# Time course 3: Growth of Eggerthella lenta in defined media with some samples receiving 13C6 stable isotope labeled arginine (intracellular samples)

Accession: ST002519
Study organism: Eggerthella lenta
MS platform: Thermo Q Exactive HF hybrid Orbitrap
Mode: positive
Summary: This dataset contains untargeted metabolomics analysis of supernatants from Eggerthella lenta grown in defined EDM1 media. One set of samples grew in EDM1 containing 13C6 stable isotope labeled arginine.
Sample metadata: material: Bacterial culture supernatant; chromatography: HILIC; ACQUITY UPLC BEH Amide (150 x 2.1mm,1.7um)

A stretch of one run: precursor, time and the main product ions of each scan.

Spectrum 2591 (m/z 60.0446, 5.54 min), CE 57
M/Z, RelativeIntensity
59.0606, 1
60.0447, 100
60.0557, 13
60.0579, 13
60.0639, 66

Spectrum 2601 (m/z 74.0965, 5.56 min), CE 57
M/Z, RelativeIntensity
74.0965, 100

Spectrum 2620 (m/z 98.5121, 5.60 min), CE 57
M/Z, RelativeIntensity
55.9347, 34
56.9425, 67
57.9350, 4
70.0652, 4
72.9372, 100
90.9478, 74

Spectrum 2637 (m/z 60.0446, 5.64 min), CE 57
M/Z, RelativeIntensity
60.0446, 100
60.0560, 36
60.0639, 76

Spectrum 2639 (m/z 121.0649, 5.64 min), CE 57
M/Z, RelativeIntensity
53.0389, 26
60.0051, 23
74.0786, 52
86.9124, 22
91.0544, 51
93.0444, 73
93.0701, 35
95.0497, 51
103.0541, 65
112.1337, 28
121.0649, 100

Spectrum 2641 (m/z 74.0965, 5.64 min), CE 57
M/Z, RelativeIntensity
74.0965, 100

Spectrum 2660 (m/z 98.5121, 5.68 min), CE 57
M/Z, RelativeIntensity
55.9346, 35
56.9424, 69
57.9351, 4
70.0653, 3
72.9372, 100
73.9377, 2
90.9478, 79
91.9481, 2

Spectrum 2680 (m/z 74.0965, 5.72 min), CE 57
M/Z, RelativeIntensity
74.0603, 1
74.0965, 100

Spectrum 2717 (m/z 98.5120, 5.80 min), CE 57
M/Z, RelativeIntensity
55.9347, 34
56.9425, 69
57.9351, 4
70.0654, 4
72.9372, 100
73.9377, 2
90.9478, 81

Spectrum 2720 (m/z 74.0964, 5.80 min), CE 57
M/Z, RelativeIntensity
74.0965, 100

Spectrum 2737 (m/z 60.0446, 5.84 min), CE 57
M/Z, RelativeIntensity
59.0609, 1
60.0446, 100
60.0559, 66
60.0639, 89

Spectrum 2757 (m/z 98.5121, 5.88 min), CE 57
M/Z, RelativeIntensity
55.9347, 31
56.9425, 65
57.0450, 2
57.9349, 3
70.0651, 5
72.9372, 100
73.9375, 3
90.9478, 83
91.9481, 3

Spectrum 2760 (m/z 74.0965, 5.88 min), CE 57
M/Z, RelativeIntensity
74.0965, 100

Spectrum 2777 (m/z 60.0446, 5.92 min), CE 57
M/Z, RelativeIntensity
60.0447, 100
60.0555, 70
60.0639, 92

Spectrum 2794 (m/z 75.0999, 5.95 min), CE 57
M/Z, RelativeIntensity
75.0555, 1
75.0999, 100

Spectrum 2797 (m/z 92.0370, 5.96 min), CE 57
M/Z, RelativeIntensity
50.5531, 45
52.0184, 100
64.5140, 48
70.2702, 43
90.1078, 46

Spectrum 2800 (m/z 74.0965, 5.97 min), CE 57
M/Z, RelativeIntensity
74.0604, 1
74.0965, 100

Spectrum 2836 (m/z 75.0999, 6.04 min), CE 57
M/Z, RelativeIntensity
75.0556, 1
75.0999, 100

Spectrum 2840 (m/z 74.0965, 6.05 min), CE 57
M/Z, RelativeIntensity
74.0965, 100

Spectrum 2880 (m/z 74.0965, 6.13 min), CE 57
M/Z, RelativeIntensity
74.0965, 100

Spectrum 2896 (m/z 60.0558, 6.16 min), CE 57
M/Z, RelativeIntensity
60.0447, 17
60.0558, 100
60.0638, 21

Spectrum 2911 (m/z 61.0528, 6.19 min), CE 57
M/Z, RelativeIntensity
54.9547, 1
61.0530, 100

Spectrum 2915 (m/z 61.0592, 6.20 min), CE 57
M/Z, RelativeIntensity
60.0559, 8
61.0530, 100
61.0591, 100

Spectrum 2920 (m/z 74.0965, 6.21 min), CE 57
M/Z, RelativeIntensity
74.0602, 1
74.0965, 100

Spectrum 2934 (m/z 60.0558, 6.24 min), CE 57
M/Z, RelativeIntensity
60.0559, 100

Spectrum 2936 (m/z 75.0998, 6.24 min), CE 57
M/Z, RelativeIntensity
75.0998, 100

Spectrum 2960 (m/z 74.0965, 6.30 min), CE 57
M/Z, RelativeIntensity
74.0965, 100

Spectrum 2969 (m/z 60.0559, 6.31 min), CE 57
M/Z, RelativeIntensity
60.0447, 13
60.0558, 100

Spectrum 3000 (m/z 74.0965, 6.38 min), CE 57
M/Z, RelativeIntensity
74.0965, 100

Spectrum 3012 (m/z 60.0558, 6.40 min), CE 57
M/Z, RelativeIntensity
60.0446, 28
60.0558, 100
60.0638, 25
